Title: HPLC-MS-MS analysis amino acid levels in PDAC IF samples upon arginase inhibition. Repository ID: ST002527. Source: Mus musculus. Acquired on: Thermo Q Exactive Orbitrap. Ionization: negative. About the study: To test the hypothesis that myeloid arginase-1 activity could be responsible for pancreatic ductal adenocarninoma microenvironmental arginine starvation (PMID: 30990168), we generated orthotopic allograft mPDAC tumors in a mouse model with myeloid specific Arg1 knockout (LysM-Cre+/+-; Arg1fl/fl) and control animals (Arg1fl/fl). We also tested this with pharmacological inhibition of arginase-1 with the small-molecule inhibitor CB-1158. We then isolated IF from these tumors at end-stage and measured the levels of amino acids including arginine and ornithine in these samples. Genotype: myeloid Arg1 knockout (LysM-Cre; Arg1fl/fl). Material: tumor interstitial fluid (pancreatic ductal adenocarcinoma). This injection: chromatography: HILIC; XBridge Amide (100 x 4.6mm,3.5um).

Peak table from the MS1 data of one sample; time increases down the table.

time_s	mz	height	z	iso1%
202	417.2113	4.1e5	-	-
202	279.1637	3.0e5	1	17
202	197.8080	2.8e5	-	-
202	353.2159	2.3e5	1	22
202	381.2319	1.9e5	1	20
202	153.8687	1.7e5	-	-
202	335.0600	1.5e5	-	-
202	300.0687	1.3e5	-	-
202	224.0277	1.2e5	-	-
202	266.8885	1.1e5	-	-
202	155.8658	1.0e5	-	-
202	220.9415	9.2e4	-	-
202	323.1902	9.0e4	-	-
202	431.2266	3.8e4	-	-
202	136.9913	3.8e4	-	-
202	447.0647	3.4e4	-	-
202	212.0024	3.2e4	-	-
202	259.0282	3.0e4	-	-
202	308.8406	2.4e4	-	-
202	150.8897	2.3e4	-	-
204	158.9392	4.6e5	-	-
204	98.9490	4.1e5	-	-
204	245.0126	1.9e5	-	-
204	105.9894	1.3e5	-	-
204	100.9460	1.1e5	-	-
204	425.2586	9.4e4	-	-
204	363.1252	6.3e4	-	-
204	437.1767	5.5e4	-	-
204	277.0524	5.4e4	-	-
204	259.8163	4.9e4	-	-
204	299.0722	3.4e4	-	-
204	347.1516	3.3e4	-	-
204	445.2434	3.3e4	-	-
204	197.0932	2.8e4	-	-
205	229.0177	7.7e5	1	10
205	353.2007	6.2e5	1	21
205	135.8949	4.8e5	1	5
205	443.2476	3.3e5	-	-
205	132.9003	2.2e5	-	-
205	148.9526	2.2e5	-	-
205	199.8051	1.7e5	-	-
205	423.1625	1.5e5	-	-
205	278.9160	1.2e5	-	-
205	332.1742	8.3e4	-	-
205	259.0992	5.5e4	-	-
205	119.0254	4.1e4	-	-
205	138.8903	4.0e4	-	-
205	367.2160	4.0e4	-	-
205	149.0608	3.9e4	-	-
205	96.9591	3.8e4	-	-
205	421.2039	3.6e4	-	-
205	201.8021	3.3e4	-	-
207	195.8110	2.5e5	-	-
207	215.0021	2.4e5	-	-
207	409.1472	1.4e5	-	-
207	407.1874	6.9e4	-	-
207	60.0197	6.8e4	-	-
207	186.9805	6.2e4	-	-
207	230.9296	5.7e4	-	-
207	176.8434	5.3e4	-	-
207	178.8432	4.3e4	-	-
207	96.0092	3.8e4	-	-
207	221.0667	3.5e4	-	-
207	179.0561	3.1e4	-	-
207	269.0128	2.7e4	-	-
208	397.2270	2.8e5	1	21
208	183.0109	1.5e5	-	-
208	349.0023	1.3e5	-	-
208	234.9748	1.1e5	-	-
208	160.9355	1.0e5	-	-
208	275.0053	8.4e4	-	-
208	291.0004	5.3e4	-	-
208	305.1800	5.0e4	-	-
208	311.9750	5.0e4	-	-
209	445.3539	5.9e5	-	-
209	339.9785	3.3e5	-	-
209	421.3112	2.4e5	-	-
209	172.9580	2.3e5	-	-
209	441.2523	2.1e5	-	-
209	242.1763	2.1e5	1	24
209	337.1845	1.8e5	-	-
209	218.9970	1.7e5	-	-
209	457.2250	1.6e5	-	-
209	427.1885	1.6e5	-	-
209	264.1606	1.3e5	-	-
209	403.1949	1.2e5	-	-
209	217.0176	9.7e4	-	-
209	88.0043	9.2e4	-	-
209	195.0875	9.1e4	-	-
209	268.1471	7.7e4	-	-
209	102.0560	5.7e4	-	-
211	315.0752	3.7e5	-	-
211	249.1498	2.7e5	-	-
211	377.0713	2.7e5	-	-
211	323.1687	2.4e5	-	-
211	315.1369	1.8e5	-	-
211	385.1010	1.3e5	-	-
211	119.0502	1.0e5	-	-
211	213.0227	9.9e4	-	-
211	291.1639	9.8e4	-	-
211	393.0692	9.6e4	-	-
211	245.0836	6.7e4	-	-
212	437.2911	7.6e5	1	34
212	104.3325	6.5e5	-	-
212	233.1547	4.1e5	1	22
212	204.9813	3.8e5	-	-
212	390.2400	3.7e5	-	-
212	309.1532	2.9e5	-	-
212	420.2495	2.4e5	-	-
212	389.0881	2.2e5	-	-
212	431.3380	1.9e5	-	-
212	461.2913	1.6e5	-	-
212	104.5834	1.6e5	-	-
212	465.3217	1.5e5	-	-
212	308.0057	1.4e5	-	-
212	393.4916	9.9e4	-	-
212	341.9738	6.7e4	-	-
212	171.1392	5.4e4	-	-
214	283.1105	6.5e5	1	15
214	157.1235	5.6e5	1	9
214	79.9571	4.2e5	-	-
214	417.5547	4.2e5	-	-
214	361.1885	4.1e5	-	-
214	201.0228	4.0e5	-	-
214	379.2625	3.4e5	-	-
214	413.2457	3.1e5	-	-
214	301.1660	3.0e5	-	-
214	415.5473	2.5e5	-	-
214	333.0078	2.4e5	-	-
214	297.0475	2.1e5	-	-
214	439.2459	1.6e5	-	-
214	439.3053	1.5e5	-	-
214	168.9895	1.4e5	-	-
214	459.3333	1.3e5	-	-
214	289.1659	1.3e5	-	-
214	221.1548	1.3e5	-	-
214	60.0199	1.1e5	-	-
214	98.3213	1.1e5	-	-
214	100.7370	1.1e5	-	-
215	97.3246	4.1e5	-	-
215	60.0156	3.2e5	-	-
215	389.5014	2.7e5	-	-
215	461.3483	2.7e5	-	-
215	311.2960	2.5e5	-	-
215	437.2427	2.3e5	-	-
215	252.0735	2.2e5	-	-
215	429.1953	2.0e5	-	-
215	387.2749	2.0e5	-	-
215	117.9287	1.4e5	-	-
215	398.2924	1.3e5	-	-
215	426.2172	1.1e5	-	-
215	141.0141	1.1e5	-	-
215	225.0249	1.0e5	-	-
215	233.1032	9.1e4	-	-
215	97.5755	8.1e4	-	-
215	212.9793	7.8e4	-	-
215	98.0247	7.4e4	-	-
216	456.2032	6.5e5	-	-
216	413.1977	5.6e5	-	-
216	416.0226	5.3e5	-	-
216	359.2963	5.0e5	-	-
216	363.3275	3.8e5	-	-
216	437.3046	3.5e5	-	-
216	357.2806	2.6e5	-	-
216	337.3119	2.6e5	-	-
216	413.3814	2.2e5	-	-
216	369.0509	1.8e5	-	-
216	333.2800	1.8e5	-	-
216	275.1501	8.9e4	-	-
216	247.1704	7.2e4	-	-
216	114.9342	5.8e4	-	-
218	361.2603	7.1e5	1	21
218	109.0294	4.3e5	-	-
218	251.1290	2.9e5	-	-
218	335.2960	2.7e5	-	-
218	389.4972	2.3e5	-	-
218	453.2870	1.7e5	-	-
218	355.2649	1.6e5	-	-
218	326.2708	1.2e5	-	-
218	143.1078	1.1e5	-	-
218	223.0825	1.0e5	-	-
218	102.0196	8.7e4	-	-
218	107.0500	7.7e4	-	-
219	467.3151	7.6e5	1	28
219	429.2868	3.3e5	-	-
219	295.2649	3.2e5	-	-
219	365.2666	2.7e5	-	-
219	223.1338	1.9e5	-	-
219	465.3007	1.4e5	-	-
219	381.2595	1.4e5	-	-
219	367.2860	1.3e5	-	-
219	70.8177	1.2e5	-	-
219	143.0362	6.9e4	-	-
221	279.2456	7.2e5	-	-
221	491.3595	6.9e5	1	28
221	343.2857	6.8e5	-	-
221	385.2364	5.4e5	1	35
221	381.2418	4.5e5	1	22
221	403.2711	4.0e5	-	-
221	377.2371	4.0e5	-	-
221	75.8101	3.3e5	-	-
221	363.2516	3.3e5	-	-
221	173.9909	2.7e5	-	-
221	405.2424	2.6e5	-	-
221	463.3279	2.4e5	-	-
221	439.2832	2.4e5	-	-
221	70.3138	2.2e5	-	-
221	79.9554	1.7e5	-	-
221	254.8089	1.7e5	-	-
222	341.2694	4.8e5	1	22
222	217.0524	4.1e5	-	-
222	110.8990	2.6e5	-	-
222	291.0194	1.8e5	-	-
222	129.0388	9.5e4	-	-
222	239.0327	9.1e4	-	-
222	179.0715	6.9e4	-	-
223	317.2252	4.8e5	-	-
223	399.2216	4.0e5	-	-
223	293.0162	3.8e5	-	-
223	108.9019	3.6e5	-	-
223	190.9906	3.0e5	-	-
223	93.0342	3.0e5	-	-
223	465.1687	2.9e5	-	-
223	322.2395	2.7e5	-	-
223	469.3118	2.2e5	-	-
223	189.9858	2.2e5	-	-
223	324.2548	2.0e5	-	-
223	377.1660	1.9e5	-	-
223	79.9566	1.9e5	-	-
223	254.8018	1.9e5	-	-
223	293.2063	1.5e5	-	-
223	209.0817	1.4e5	-	-
223	319.2408	1.3e5	-	-
223	241.0308	1.3e5	-	-
225	363.2101	6.3e5	1	24
225	361.2362	5.7e5	-	-
225	375.2211	5.4e5	1	32
225	254.3843	4.9e5	-	-
225	298.2385	4.6e5	-	-
225	339.2547	4.6e5	-	-
225	256.0881	4.2e5	-	-
225	69.8099	3.7e5	-	-
225	230.9971	3.3e5	-	-
225	256.2480	3.1e5	-	-
225	257.1437	2.9e5	-	-
225	361.0015	2.9e5	-	-
225	313.2385	2.7e5	-	-
225	171.1028	2.3e5	-	-
225	126.9051	2.3e5	-	-
225	278.2619	2.2e5	-	-
225	280.2120	2.0e5	-	-
225	173.0041	1.8e5	-	-
225	66.7086	1.7e5	-	-
225	291.0800	1.5e5	-	-
225	405.2855	1.5e5	-	-
225	379.2521	1.3e5	-	-
225	64.0605	1.3e5	-	-
225	69.4225	1.1e5	-	-
225	95.0251	1.1e5	-	-
225	66.9433	1.0e5	-	-
226	275.2014	4.9e5	1	23
226	299.2017	4.6e5	-	-
226	489.2130	4.1e5	-	-
226	256.2224	3.9e5	-	-
226	149.9946	3.4e5	-	-
226	91.0303	3.4e5	-	-
226	351.1949	3.1e5	-	-
226	355.3218	2.9e5	-	-
226	239.1294	2.8e5	-	-
226	120.0383	2.2e5	-	-
226	193.0872	2.1e5	-	-
226	285.0073	2.1e5	-	-
226	291.2091	2.0e5	-	-
226	459.1663	1.9e5	-	-
226	134.8653	1.8e5	-	-
226	313.1933	1.8e5	-	-
226	267.1140	1.7e5	-	-
226	265.2164	1.7e5	-	-
226	236.0964	1.6e5	-	-
226	431.2206	1.6e5	-	-
226	375.1946	1.5e5	-	-
226	155.0715	1.4e5	-	-
226	281.1181	1.3e5	-	-
226	120.0317	9.2e4	-	-
226	165.0558	8.8e4	-	-
228	345.2436	5.0e5	1	27
228	383.2366	3.7e5	-	-
228	255.1838	3.3e5	-	-
228	202.0180	3.0e5	-	-
228	239.2013	2.8e5	-	-
228	248.9737	1.9e5	-	-
228	381.2224	1.8e5	-	-
228	260.0241	1.3e5	-	-
229	307.2046	4.8e5	-	-
229	247.0288	1.5e5	-	-
229	333.1926	1.4e5	-	-
229	137.8919	1.3e5	-	-
229	357.2204	1.2e5	-	-
229	237.1859	1.1e5	-	-
229	381.2019	9.9e4	-	-
229	327.2906	9.0e4	-	-
229	121.9997	8.5e4	-	-
229	187.0979	7.8e4	-	-
230	135.8948	4.2e5	-	-
230	114.0561	3.9e5	-	-
230	323.2589	3.3e5	-	-
230	138.0198	3.2e5	-	-
230	407.0074	2.3e5	-	-
230	247.1701	2.0e5	-	-
230	299.0257	1.6e5	-	-
230	325.2744	1.2e5	-	-
230	333.2205	1.1e5	-	-
230	477.3951	1.0e5	-	-
230	166.0406	9.4e4	-	-
230	257.2126	8.7e4	-	-
230	235.1708	7.8e4	-	-
230	167.0378	6.8e4	-	-
230	239.0922	6.2e4	-	-
232	321.2438	7.8e5	1	21
232	157.9010	4.6e5	-	-
232	213.1861	2.9e5	-	-
232	431.0517	2.2e5	-	-
232	198.1581	1.7e5	-	-
232	255.1191	1.5e5	-	-
232	293.1397	8.7e4	-	-
232	285.2076	8.4e4	-	-
232	144.0503	7.2e4	-	-
232	427.2736	5.5e4	-	-
233	317.2129	2.6e5	1	23
233	307.2278	1.1e5	-	-
233	311.1508	5.7e4	-	-
235	299.2593	8.0e5	1	17
235	211.1704	2.1e5	-	-
235	344.1543	1.5e5	-	-
235	219.1059	1.4e5	-	-
235	253.1808	6.7e4	-	-
235	327.0445	5.1e4	-	-
235	211.0975	3.8e4	-	-
236	188.0024	7.9e5	1	6
236	405.2287	5.0e5	1	27
236	339.1452	4.2e5	1	21
236	151.0402	3.9e5	1	11
236	221.1547	3.6e5	1	16
236	447.3486	1.2e5	1	36
236	128.0530	1.0e5	-	-
236	223.0377	6.2e4	-	-
236	213.9640	5.8e4	-	-
236	321.1561	4.7e4	-	-
236	136.0166	4.4e4	-	-
236	451.3802	4.2e4	-	-
238	237.1497	5.6e5	-	-
238	91.0303	2.8e5	-	-
238	331.2048	2.5e5	1	23
238	245.1396	1.7e5	-	-
238	473.3636	1.3e5	1	44
238	449.3640	1.3e5	1	28
238	249.0325	1.2e5	-	-
238	445.3326	9.8e4	1	39
238	177.1650	9.6e4	-	-
238	249.1493	8.5e4	-	-
238	185.0820	6.0e4	-	-
238	113.0609	5.4e4	-	-
238	171.8744	4.2e4	-	-
238	79.0304	3.0e4	-	-
238	243.1426	2.8e4	-	-
239	376.9967	6.2e5	1	10
239	265.1444	2.6e5	1	15
239	167.8777	1.4e5	-	-
239	169.8777	1.3e5	-	-
239	185.1549	1.2e5	-	-
239	455.0128	1.0e5	-	-
239	209.1548	9.0e4	-	-
239	404.0160	8.5e4	-	-
239	235.1339	4.5e4	-	-
239	437.3643	3.8e4	-	-
242	281.2124	2.0e5	-	-
242	68.9958	1.5e5	-	-
242	419.3162	9.0e4	-	-
242	303.1734	5.3e4	-	-
242	207.1392	3.5e4	-	-
242	393.2050	3.1e4	-	-
242	239.9973	3.1e4	-	-
242	101.0607	2.7e4	-	-
244	123.0453	6.6e5	1	7
244	116.9072	5.0e5	-	-
244	118.9042	4.3e5	-	-
244	160.8970	3.7e5	-	-
244	162.8941	3.5e5	-	-
244	91.0303	2.8e5	-	-
244	335.2231	2.0e5	1	23
244	417.1561	1.6e5	1	26
244	359.2232	1.6e5	1	27
244	120.9012	1.5e5	-	-
244	291.1452	1.4e5	-	-
244	257.1759	1.2e5	-	-
244	164.8911	1.2e5	-	-
244	453.1324	8.0e4	-	-
244	141.0221	5.6e4	-	-
244	173.9868	5.1e4	-	-
244	175.1494	4.9e4	-	-
